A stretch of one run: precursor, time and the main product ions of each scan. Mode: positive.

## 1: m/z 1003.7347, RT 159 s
960.6713 <20>
947.8771 <13>
944.9626 <36>
943.9955 <100>
943.7883 <16>
826.0072 <37>
825.7441 <22>
825.4696 <7>
810.0574 <24>
787.7587 <20>
751.0276 <33>
719.3576 <29>
711.7339 <35>
646.6624 <24>
598.1508 <10>
565.9446 <25>
535.9005 <26>
525.7119 <5>
467.8082 <30>
431.5202 <32>
411.8671 <32>
364.7286 <18>
354.0550 <52>
337.7617 <5>
325.0235 <5>
156.9819 <5>

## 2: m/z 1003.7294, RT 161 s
945.0029 <34>
944.9626 <47>
943.9884 <100>
943.9402 <32>
834.5808 <13>
799.6737 <27>
787.9653 <35>
767.7883 <33>
701.7762 <28>
627.7776 <22>
572.7308 <35>
487.9380 <18>
377.3758 <26>
299.0998 <40>
221.9664 <45>
144.8547 <5>
107.9670 <52>

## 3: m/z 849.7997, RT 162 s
810.8846 <14>
808.2797 <12>
807.9975 <100>
794.6557 <12>
788.7365 <36>
675.9826 <26>
662.0322 <42>
655.9574 <43>
629.7988 <24>
609.9293 <52>
579.8928 <24>
559.9899 <29>
557.1394 <40>
545.4662 <42>
524.0157 <39>
521.9584 <22>
465.8044 <22>
325.9355 <44>
307.9973 <50>
301.7768 <28>

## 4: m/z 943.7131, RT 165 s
902.4725 <38>
902.0062 <30>
880.2202 <69>
815.0732 <33>
740.8687 <62>
696.7559 <56>
692.8108 <48>
677.9975 <80>
646.9413 <38>
595.7490 <15>
594.7827 <39>
570.8181 <49>
564.8518 <49>
557.9998 <46>
534.6945 <66>
524.0526 <49>
519.9193 <23>
499.4224 <52>
474.7821 <56>
338.8162 <69>
301.2206 <100>
226.8322 <16>
220.0670 <41>
217.0746 <64>
195.1857 <25>
163.0339 <57>

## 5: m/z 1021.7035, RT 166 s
983.5882 <18>
943.9996 <100>
943.9857 <22>
846.6993 <24>
795.9697 <35>
795.0771 <38>
766.6752 <30>
754.8728 <29>
618.9381 <23>
478.1620 <44>
101.0062 <42>

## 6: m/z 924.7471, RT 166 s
923.0113 <31>
922.1477 <2>
922.0066 <100>
921.7428 <2>
907.5677 <2>
790.9984 <2>
789.9835 <13>
753.4299 <2>
722.6341 <2>
712.5045 <2>
678.9713 <3>
677.9752 <15>
668.0840 <2>
657.9747 <3>
587.9778 <2>
565.9641 <4>
546.9567 <2>
545.9580 <3>
543.9580 <2>
462.9911 <2>
451.9067 <2>
441.9959 <2>
433.9350 <3>
391.9154 <2>
341.9203 <2>
321.9287 <3>
247.9320 <2>
236.9604 <3>

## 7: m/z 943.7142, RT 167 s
902.0063 <27>
789.6597 <39>
782.9292 <31>
773.9557 <44>
771.5712 <33>
769.0192 <25>
744.6928 <52>
720.6987 <24>
718.8192 <49>
685.7776 <31>
674.0854 <55>
670.4576 <43>
657.9576 <65>
635.7620 <36>
612.7495 <44>
566.9445 <73>
564.7478 <47>
540.7913 <28>
514.8038 <51>
507.4919 <100>
480.9951 <45>
451.4965 <23>
442.4709 <40>
425.4768 <36>
387.9226 <48>
263.1650 <72>
173.9501 <48>
161.0174 <45>

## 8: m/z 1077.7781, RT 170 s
958.2155 <5>
953.8617 <22>
925.9734 <28>
921.9786 <21>
916.9334 <26>
905.7761 <30>
900.6022 <30>
817.0234 <34>
788.7093 <23>
780.1084 <48>
737.7626 <51>
695.8789 <35>
657.7076 <17>
653.1015 <48>
642.7012 <37>
622.9951 <24>
537.0120 <37>
502.8978 <34>
301.1240 <36>
283.1982 <15>
197.9117 <5>
159.0711 <100>
157.0795 <48>
156.1010 <45>
154.0974 <43>
152.9880 <35>

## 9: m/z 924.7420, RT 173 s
923.1453 <3>
923.0103 <23>
922.0050 <100>
921.8839 <2>
808.0045 <2>
790.9778 <3>
789.9866 <10>
678.9807 <2>
677.9725 <5>
676.0036 <2>
566.9522 <3>
566.0254 <3>
565.9584 <3>
545.9485 <2>
543.9709 <2>
454.1009 <2>
434.9286 <2>
433.9400 <2>
431.9508 <2>
413.9552 <2>
379.0132 <2>
341.9371 <2>
319.9556 <2>
319.9216 <2>
256.9687 <2>
250.9110 <2>
249.9239 <2>
247.9299 <3>

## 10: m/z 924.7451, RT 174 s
923.0137 <33>
922.8250 <2>
922.0103 <100>
921.7230 <2>
920.2330 <2>
791.0038 <6>
790.0793 <2>
789.9910 <18>
679.9917 <3>
678.9722 <3>
677.9719 <5>
655.9531 <3>
566.9596 <2>
565.9698 <6>
545.9553 <2>
521.9771 <2>
496.1765 <2>
453.9452 <2>
433.9427 <8>
431.9449 <2>
426.4627 <2>
379.0405 <2>
341.9326 <3>
321.9306 <3>
247.9331 <2>
229.9113 <2>
179.0798 <2>
155.9811 <3>

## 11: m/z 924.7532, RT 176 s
923.0101 <22>
922.1823 <2>
922.1203 <3>
922.0075 <100>
921.8441 <3>
921.7820 <2>
921.7288 <2>
918.8813 <2>
790.9976 <3>
789.9933 <13>
678.9830 <3>
677.9763 <8>
676.2939 <2>
663.0934 <2>
599.8320 <2>
565.9608 <3>
545.9517 <3>
543.9824 <2>
454.0715 <2>
453.9446 <3>
433.9398 <4>
387.8718 <2>
321.9382 <5>
291.9156 <2>
257.0281 <2>
250.9130 <3>
232.1628 <2>
155.9812 <2>

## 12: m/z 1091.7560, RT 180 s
1054.0768 <5>
1023.9416 <32>
907.8375 <19>
745.9315 <23>
730.7945 <27>
702.9317 <26>
650.8196 <40>
619.6066 <41>
567.8025 <16>
394.8641 <5>
387.9460 <29>
347.2166 <30>
213.9163 <34>
192.9343 <24>
171.1397 <68>
171.0971 <100>

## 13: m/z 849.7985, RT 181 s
809.0212 <49>
807.9974 <100>
758.0367 <30>
700.6909 <40>
680.6689 <39>
676.0037 <32>
675.9646 <50>
663.0623 <43>
660.7990 <22>
658.8615 <32>
654.0375 <29>
645.8533 <29>
643.8014 <28>
603.4197 <33>
583.6952 <26>
551.9889 <43>
551.5961 <27>
543.2469 <38>
523.9523 <28>
509.1745 <53>
502.7593 <33>
470.9130 <39>
452.7617 <32>
434.7228 <36>
362.9408 <41>
338.9627 <61>
338.9188 <27>
323.9088 <34>

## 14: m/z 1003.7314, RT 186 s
945.0137 <22>
944.9697 <28>
943.9875 <100>
903.9621 <19>
895.3420 <21>
874.7022 <24>
862.6303 <16>
842.7256 <23>
830.2004 <28>
793.7983 <21>
695.5797 <23>
686.8049 <30>
656.8045 <10>
653.6866 <32>
627.7184 <17>
563.8449 <19>
491.4376 <3>
436.7249 <14>
435.9558 <21>
366.1443 <19>
129.9118 <26>
113.9477 <3>

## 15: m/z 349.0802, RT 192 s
338.3405 <26>
331.8700 <74>
310.9564 <98>
293.0049 <100>
262.0654 <37>
218.9188 <11>
152.9414 <74>

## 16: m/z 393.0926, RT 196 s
373.2621 <75>
372.8661 <80>
367.1542 <67>
355.2547 <49>
352.1256 <89>
337.4146 <89>
336.9213 <84>
332.1272 <64>
317.9724 <84>
314.8994 <89>
309.1443 <60>
308.1403 <58>
296.1850 <73>
294.1129 <62>
287.0124 <56>
282.1074 <56>
252.0777 <44>
248.0868 <47>
242.9879 <49>
236.9636 <58>
227.1081 <55>
204.9848 <42>
184.0572 <29>
180.9276 <71>
172.1567 <82>
166.0901 <100>
120.0787 <75>
116.9867 <55>

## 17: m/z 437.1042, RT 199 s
380.9182 <18>
304.0598 <41>
287.9235 <86>
281.1087 <73>
245.1263 <100>
203.9773 <27>

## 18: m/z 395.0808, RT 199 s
393.1962 <55>
380.1650 <54>
356.2195 <88>
352.1405 <54>
349.1479 <74>
348.1705 <49>
340.9665 <74>
337.1113 <60>
325.1279 <69>
324.1313 <63>
320.1267 <83>
308.1234 <75>
306.1039 <52>
294.1061 <100>
282.1074 <83>
280.0865 <71>
270.1033 <57>
267.1220 <49>
258.1108 <52>
257.0918 <63>
251.0896 <62>
240.0803 <100>
229.0618 <68>
215.9296 <62>
201.0798 <49>
164.9966 <57>
126.9885 <71>
119.0775 <86>

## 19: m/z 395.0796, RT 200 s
367.1942 <25>
367.1646 <100>
350.1375 <60>
349.1561 <33>
337.1587 <25>
325.1282 <26>
324.1200 <78>
308.1198 <38>
308.0744 <30>
307.1063 <33>
295.1338 <25>
280.0976 <58>
279.1084 <28>
268.0987 <44>
264.1007 <33>
256.1079 <30>
255.1075 <34>
251.0895 <36>
244.0974 <97>
244.0438 <26>
239.0834 <26>
237.0891 <25>
229.0715 <37>
222.0815 <28>
216.0983 <43>
213.0770 <30>
204.0996 <27>
158.0661 <27>

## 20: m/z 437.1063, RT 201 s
411.1770 <74>
394.1882 <86>
389.0013 <10>
354.6547 <26>
335.2028 <80>
301.2518 <76>
290.0719 <48>
286.9685 <62>
279.8554 <60>
277.0325 <52>
267.0927 <68>
254.9613 <48>
244.0873 <74>
243.9381 <100>
227.1230 <20>
191.1086 <78>
171.9426 <90>

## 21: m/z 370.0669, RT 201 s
368.2342 <42>
367.1351 <46>
323.2215 <33>
286.8842 <49>
266.1729 <35>
260.9194 <61>
240.0772 <47>
222.8987 <49>
218.1021 <45>
217.1509 <35>
217.0977 <96>
213.0352 <35>
210.8303 <46>
192.1225 <47>
191.1196 <45>
191.0509 <56>
189.1019 <84>
175.0833 <55>
174.0901 <45>
172.0731 <43>
160.0755 <56>
148.0703 <100>
146.1007 <35>
146.0628 <47>
133.0474 <33>
125.8741 <40>
123.1182 <53>
103.0608 <45>

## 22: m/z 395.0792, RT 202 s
383.1743 <13>
380.1608 <16>
367.1635 <31>
353.1420 <15>
352.1418 <22>
350.1375 <18>
349.1552 <17>
335.1066 <19>
324.1215 <45>
321.1380 <25>
317.1069 <14>
308.1253 <15>
307.1205 <23>
282.1143 <38>
280.1251 <19>
280.0926 <48>
263.0935 <16>
245.1039 <14>
244.0946 <100>
229.0742 <35>
216.0960 <18>
214.0854 <19>
213.0813 <27>
200.0763 <15>
190.1203 <14>
178.0857 <17>
158.0986 <13>
143.9388 <14>

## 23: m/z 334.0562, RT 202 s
316.1469 <25>
306.1246 <17>
290.1714 <25>
276.9099 <18>
270.1555 <19>
259.1125 <23>
256.0684 <20>
248.0804 <19>
233.1075 <100>
231.0571 <22>
219.0878 <19>
214.1055 <20>
213.1049 <22>
207.0787 <19>
205.1130 <18>
205.0737 <34>
204.0630 <20>
200.1073 <21>
199.0781 <19>
194.0389 <19>
193.0836 <17>
192.0948 <23>
191.0563 <19>
189.0780 <18>
178.0638 <19>
165.2088 <25>
163.0779 <24>
148.0484 <23>

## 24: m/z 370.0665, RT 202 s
350.8381 <20>
293.1476 <18>
288.8999 <29>
239.9322 <22>
217.0932 <100>
190.1111 <21>
189.1004 <20>
189.0452 <18>
188.0750 <20>
176.0960 <19>
174.0950 <29>
172.0861 <22>
161.0685 <17>
160.0781 <42>
156.0781 <20>
155.8867 <34>
147.0596 <22>
146.0639 <24>
144.0797 <19>
132.0415 <18>
131.0531 <26>
130.0638 <20>
123.0387 <20>
121.0993 <24>
118.0611 <18>
110.0575 <24>
108.0435 <27>
101.0062 <19>

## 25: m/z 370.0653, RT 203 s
315.1465 <21>
309.9216 <15>
282.8834 <17>
246.9001 <16>
218.8994 <18>
218.0961 <28>
217.0975 <100>
204.8395 <17>
192.1225 <22>
191.1179 <39>
189.1030 <37>
188.0668 <16>
175.0916 <15>
174.0876 <21>
172.0888 <23>
163.1305 <17>
161.0861 <20>
160.0741 <68>
159.0611 <17>
157.0718 <21>
154.0731 <17>
148.0761 <20>
146.0922 <21>
146.0615 <33>
140.1319 <17>
133.0520 <21>
131.0760 <18>
96.0500 <19>

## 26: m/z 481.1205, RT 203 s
437.2365 <100>
435.1166 <77>
425.6902 <73>
374.0429 <10>
359.2383 <71>
344.8435 <52>
343.0164 <38>
306.9471 <67>
286.8606 <88>
284.7879 <58>
273.2032 <81>
189.0479 <50>
159.9861 <69>
134.8279 <87>
121.0643 <83>
101.9505 <63>

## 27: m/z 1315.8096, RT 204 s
1199.5748 <14>
1135.7006 <19>
1118.7948 <16>
1087.0559 <18>
1048.8138 <32>
959.6482 <15>
932.7059 <20>
931.8795 <28>
922.8488 <11>
922.1899 <18>
919.2549 <17>
903.6851 <11>
837.6314 <15>
770.3553 <23>
757.0342 <12>
755.6166 <16>
453.8423 <18>
397.2050 <19>
396.1986 <48>
395.1986 <100>
395.0303 <17>
393.1693 <24>
392.1440 <12>
335.0970 <19>
311.8763 <15>
178.0851 <26>
170.1466 <27>
120.9876 <17>

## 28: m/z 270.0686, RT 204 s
255.9315 <22>
255.1361 <34>
254.1135 <23>
240.0968 <28>
239.1160 <22>
225.0939 <31>
224.0858 <17>
223.1016 <27>
221.1016 <25>
220.1133 <28>
213.0875 <22>
212.1124 <26>
211.1093 <23>
210.1084 <23>
209.0884 <23>
207.9704 <21>
207.0215 <24>
198.9210 <24>
196.0930 <40>
195.0772 <24>
194.0750 <29>
193.1445 <18>
192.0149 <18>
181.0633 <77>
179.0806 <100>
166.0720 <30>
120.9570 <27>
117.9336 <24>

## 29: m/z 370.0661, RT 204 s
235.1015 <12>
219.0556 <11>
218.1054 <19>
217.0977 <100>
205.1416 <13>
191.1178 <18>
190.1021 <27>
189.0995 <41>
174.0900 <14>
173.0798 <12>
162.0951 <12>
161.0806 <23>
160.0747 <96>
159.0636 <11>
158.0579 <15>
150.1019 <11>
148.0768 <24>
147.0187 <12>
146.0585 <35>
144.0464 <15>
133.0691 <13>
133.0543 <31>
132.0415 <11>
131.0190 <12>
130.0662 <11>
128.0584 <12>
124.0786 <11>
121.9221 <12>

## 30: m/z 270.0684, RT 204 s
254.1151 <23>
239.0915 <16>
237.1168 <22>
214.1030 <25>
211.1096 <31>
210.1345 <17>
209.0957 <33>
207.0791 <18>
206.0691 <16>
205.0932 <18>
197.0936 <18>
196.0963 <33>
196.0813 <41>
195.0820 <18>
193.0934 <16>
191.0836 <18>
183.0811 <19>
181.0856 <22>
181.0627 <30>
180.0865 <25>
179.0855 <100>
178.0761 <55>
167.0902 <21>
166.0761 <18>
165.0700 <29>
161.0680 <16>
153.0720 <29>
133.9742 <21>

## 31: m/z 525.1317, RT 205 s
523.1556 <50>
515.9200 <9>
487.1959 <76>
486.2562 <52>
457.2238 <47>
445.1628 <64>
437.7987 <36>
406.7940 <66>
393.1696 <59>
384.9883 <60>
356.8058 <78>
355.4086 <100>
344.8991 <86>
341.2459 <62>
333.8557 <81>
331.1704 <53>
327.7494 <60>
326.8456 <59>
321.7205 <60>
314.8570 <60>
312.9846 <69>
289.8484 <29>
285.9109 <47>
213.0005 <97>
186.9305 <48>
186.1177 <83>
139.1653 <66>

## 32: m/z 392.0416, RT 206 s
389.2879 <48>
365.1472 <39>
276.9331 <49>
273.9735 <14>
259.9045 <47>
248.0711 <38>
231.1025 <58>
212.9278 <47>
176.9846 <51>
149.0278 <100>

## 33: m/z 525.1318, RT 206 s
492.1238 <51>
472.1145 <36>
455.0133 <60>
444.8477 <45>
443.1912 <77>
414.9064 <66>
395.9961 <21>
392.1558 <55>
369.9166 <81>
363.9615 <60>
355.1271 <70>
329.3983 <79>
319.9415 <60>
233.9584 <36>
232.9366 <100>
140.0165 <70>

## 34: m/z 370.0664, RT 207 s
368.4213 <8>
218.0985 <17>
217.0981 <72>
207.0244 <7>
191.1168 <41>
189.1030 <33>
189.0424 <8>
188.0698 <12>
188.0668 <12>
185.0169 <7>
174.0904 <38>
172.0732 <8>
168.9131 <8>
161.0794 <26>
160.0749 <100>
158.0596 <10>
157.0843 <7>
148.0756 <65>
147.0670 <10>
146.0591 <62>
142.0692 <8>
134.0577 <17>
133.0566 <8>
132.0423 <20>
129.0667 <12>
124.0744 <7>
104.0464 <7>
103.9497 <7>

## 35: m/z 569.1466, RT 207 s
567.4327 <23>
567.2810 <67>
522.9733 <58>
487.8152 <53>
462.0152 <58>
454.9326 <70>
442.4834 <62>
419.2229 <62>
408.1558 <44>
396.2852 <52>
394.9275 <61>
392.1637 <66>
386.9079 <47>
377.9988 <61>
320.9711 <50>
308.8958 <48>
292.0651 <34>
283.9153 <50>
271.1477 <67>
255.0567 <50>
247.0940 <100>
230.9301 <59>
215.2603 <8>
210.0335 <8>
170.0921 <48>
168.9467 <25>
155.1818 <8>
115.9642 <59>

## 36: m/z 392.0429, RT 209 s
378.1576 <64>
333.1872 <34>
324.1203 <72>
305.1263 <78>
292.1094 <86>
257.8104 <82>
253.8852 <52>
231.0572 <64>
221.0454 <80>
213.0948 <100>
176.9396 <70>
173.0013 <78>
169.0865 <92>
165.1245 <74>
149.0163 <72>
105.0341 <86>

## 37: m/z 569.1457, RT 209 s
567.2812 <54>
566.9305 <70>
565.9594 <61>
453.9315 <21>
447.9807 <75>
444.8143 <48>
408.9162 <61>
392.1559 <52>
388.9936 <82>
387.9619 <30>
373.0930 <59>
356.9599 <55>
356.8847 <100>
352.1592 <75>
348.7873 <59>
226.9491 <63>
138.1038 <80>
136.0764 <79>
122.9770 <64>

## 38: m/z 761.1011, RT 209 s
759.3911 <16>
740.6414 <24>
733.2503 <21>
642.1716 <20>
640.0299 <14>
626.9956 <22>
590.7562 <17>
579.3041 <17>
574.0992 <16>
558.7666 <17>
526.7397 <23>
510.8018 <12>
495.1530 <18>
492.3359 <24>
426.8821 <12>
421.9619 <12>
409.1899 <22>
394.1686 <20>
393.1658 <62>
392.9406 <20>
392.1553 <100>
391.4783 <20>
390.9792 <13>
386.8963 <12>
343.1935 <14>
213.0905 <30>
206.9386 <25>
134.9967 <27>

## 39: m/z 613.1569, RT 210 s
610.2885 <56>
604.7461 <38>
603.6063 <14>
585.9051 <52>
569.2696 <65>
531.9879 <57>
507.9409 <29>
492.8929 <56>
491.3300 <56>
463.2058 <37>
452.9698 <43>
430.8433 <70>
410.0563 <27>
408.1442 <43>
393.1659 <49>
392.1483 <100>
366.0647 <78>
316.9478 <67>
310.8722 <54>
283.1549 <70>
251.1923 <8>
234.1886 <8>
219.8607 <57>
213.1023 <70>
212.9106 <56>
206.9645 <46>
156.9473 <78>

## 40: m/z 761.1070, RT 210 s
735.5810 <6>
601.0223 <8>
590.1473 <8>
578.7778 <7>
569.8966 <9>
538.0923 <10>
530.9693 <11>
520.6008 <13>
449.0011 <10>
448.0106 <10>
434.8058 <10>
394.1564 <14>
393.1566 <19>
393.0909 <6>
392.7635 <6>
392.6846 <5>
392.1558 <100>
389.9680 <6>
388.3778 <7>
379.1222 <5>
307.2160 <9>
304.9423 <10>
299.3104 <7>
266.9694 <9>
227.1113 <8>
215.2694 <10>
213.1023 <11>
176.0408 <9>

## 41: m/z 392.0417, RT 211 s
389.2454 <31>
381.1791 <18>
336.1770 <4>
302.9092 <48>
292.0792 <36>
231.1090 <23>
214.1030 <7>
213.0924 <26>
212.0896 <38>
211.8347 <4>
210.0944 <36>
201.0068 <30>
200.8996 <44>
168.0402 <42>
149.0204 <100>
96.9221 <32>

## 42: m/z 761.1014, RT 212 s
759.4470 <11>
743.4020 <7>
625.1290 <8>
578.2755 <5>
576.7258 <9>
552.7056 <7>
500.8431 <9>
494.7818 <7>
438.3158 <8>
425.9908 <6>
396.7695 <4>
395.6602 <8>
395.1774 <6>
394.1698 <8>
393.1580 <23>
392.8781 <5>
392.1574 <100>
391.1324 <4>
390.2945 <7>
389.4771 <5>
371.1086 <9>
361.1465 <12>
358.0065 <14>
354.9252 <8>
335.0066 <9>
227.7928 <12>
213.0995 <11>
135.0061 <9>

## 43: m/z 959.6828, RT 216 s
864.6552 <29>
858.5503 <37>
846.9614 <24>
838.7161 <23>
778.9871 <34>
770.8594 <17>
760.0668 <21>
744.4442 <28>
731.7807 <31>
729.7255 <27>
722.0790 <33>
643.7065 <23>
622.0575 <29>
553.7073 <24>
534.8289 <24>
498.4541 <20>
476.8581 <26>
458.3358 <30>
450.1153 <35>
406.1525 <28>
394.1641 <36>
393.8531 <17>
393.1661 <50>
392.1512 <100>
140.8422 <32>
106.1181 <50>

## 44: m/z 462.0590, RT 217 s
456.9390 <51>
393.1619 <63>
392.1602 <58>
355.8555 <68>
348.1263 <44>
341.1653 <47>
336.9070 <47>
335.8995 <42>
295.1893 <65>
295.1073 <72>
280.9188 <67>
273.9343 <100>
256.2248 <86>
217.0872 <42>
214.0942 <67>
213.1023 <68>
213.0819 <65>
199.0672 <56>
189.9907 <53>
174.0816 <21>

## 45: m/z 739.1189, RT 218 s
705.5576 <22>
682.9928 <22>
636.9275 <27>
618.7606 <24>
566.0925 <23>
549.0103 <20>
546.9604 <39>
516.7570 <20>
513.1349 <22>
496.8555 <22>
494.5557 <30>
462.2040 <30>
455.9823 <30>
392.1594 <100>
374.1431 <33>
371.1736 <22>
314.8572 <31>
288.1028 <20>
251.8188 <23>
217.0836 <30>
213.0936 <37>
205.0962 <24>
191.1226 <26>
189.1138 <28>
182.0673 <25>
175.8929 <22>
107.9672 <24>
97.9514 <19>

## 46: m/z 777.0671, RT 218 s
748.9360 <22>
698.0864 <24>
693.2675 <26>
670.6954 <20>
635.7628 <20>
625.8753 <26>
597.1301 <9>
580.9200 <29>
554.1895 <33>
550.1068 <25>
542.8673 <16>
533.7980 <18>
520.8642 <18>
458.0544 <20>
411.7306 <16>
410.1168 <22>
409.1344 <27>
408.1344 <100>
398.0984 <16>
394.1729 <18>
392.1728 <37>
392.1466 <39>
388.2209 <16>
370.1850 <17>
370.1046 <24>
316.9195 <20>
240.7687 <17>
140.1486 <25>

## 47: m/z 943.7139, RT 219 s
939.9482 <30>
902.7965 <42>
893.9083 <49>
793.6085 <24>
759.2328 <28>
758.6844 <29>
745.9978 <26>
727.2811 <23>
722.9667 <22>
719.0228 <22>
714.7970 <43>
693.6921 <45>
651.0084 <46>
640.2672 <24>
619.9097 <23>
602.9024 <25>
535.8878 <40>
533.8901 <24>
529.1411 <27>
518.2920 <39>
421.0102 <45>
415.0894 <31>
409.1340 <45>
393.1549 <46>
392.1648 <100>
262.9942 <45>
187.9879 <44>
135.0014 <35>

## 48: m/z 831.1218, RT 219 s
822.7231 <19>
767.0400 <32>
757.7254 <20>
715.7285 <18>
706.8059 <26>
685.0490 <18>
646.5170 <21>
571.8416 <28>
544.1387 <28>
516.9969 <36>
511.0992 <29>
493.0918 <23>
483.1194 <21>
463.1954 <24>
462.2003 <100>
461.9474 <18>
398.8533 <24>
394.1650 <23>
393.1583 <49>
392.1552 <60>
375.0179 <23>
324.3930 <29>
295.1039 <24>
275.9838 <42>
229.1494 <32>
213.1081 <28>
192.0096 <21>
157.0047 <25>

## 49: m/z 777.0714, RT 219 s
726.7068 <17>
694.0590 <19>
675.3425 <10>
633.0458 <17>
604.1688 <15>
577.9115 <20>
569.8245 <11>
564.7627 <11>
561.9803 <13>
544.9422 <10>
538.2909 <15>
486.0899 <10>
410.1934 <12>
410.1531 <12>
409.1359 <19>
408.9166 <13>
408.1268 <100>
399.2032 <12>
393.1674 <15>
392.1718 <13>
389.7480 <19>
363.0247 <13>
297.8351 <17>
294.9432 <14>
285.9348 <17>
263.0329 <11>
197.9148 <17>
100.9444 <16>

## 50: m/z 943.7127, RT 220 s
873.9974 <14>
778.1431 <16>
741.9864 <14>
724.6431 <11>
700.1550 <11>
695.5861 <11>
690.3782 <14>
679.8189 <13>
660.8207 <12>
650.6431 <15>
639.8143 <19>
635.7732 <11>
622.5392 <12>
580.9875 <13>
569.8400 <15>
536.0401 <12>
534.8151 <18>
527.1334 <18>
522.8741 <14>
431.1948 <19>
394.1454 <16>
393.1554 <36>
392.1534 <100>
368.4526 <18>
355.8370 <16>
323.2793 <14>
213.0995 <12>
101.0044 <18>

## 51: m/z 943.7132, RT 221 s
933.6855 <41>
902.0198 <43>
880.8941 <36>
766.7365 <35>
715.7600 <32>
687.8593 <59>
681.7136 <30>
656.7640 <40>
652.1053 <30>
614.5593 <35>
601.3881 <72>
596.8235 <40>
572.8126 <48>
521.1411 <33>
471.1078 <39>
422.8251 <35>
408.1341 <41>
395.1533 <47>
393.2683 <33>
393.1625 <82>
392.2586 <49>
392.1555 <100>
390.7661 <36>
328.9287 <37>
297.8246 <36>
285.9211 <73>
260.0908 <45>
123.9456 <41>

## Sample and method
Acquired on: maXis
Run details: run type: standard; method: Bruker maXis qTOF, positive ESI, C18 reversed phase LC-MS/MS
Data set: NIH Natural Products Library
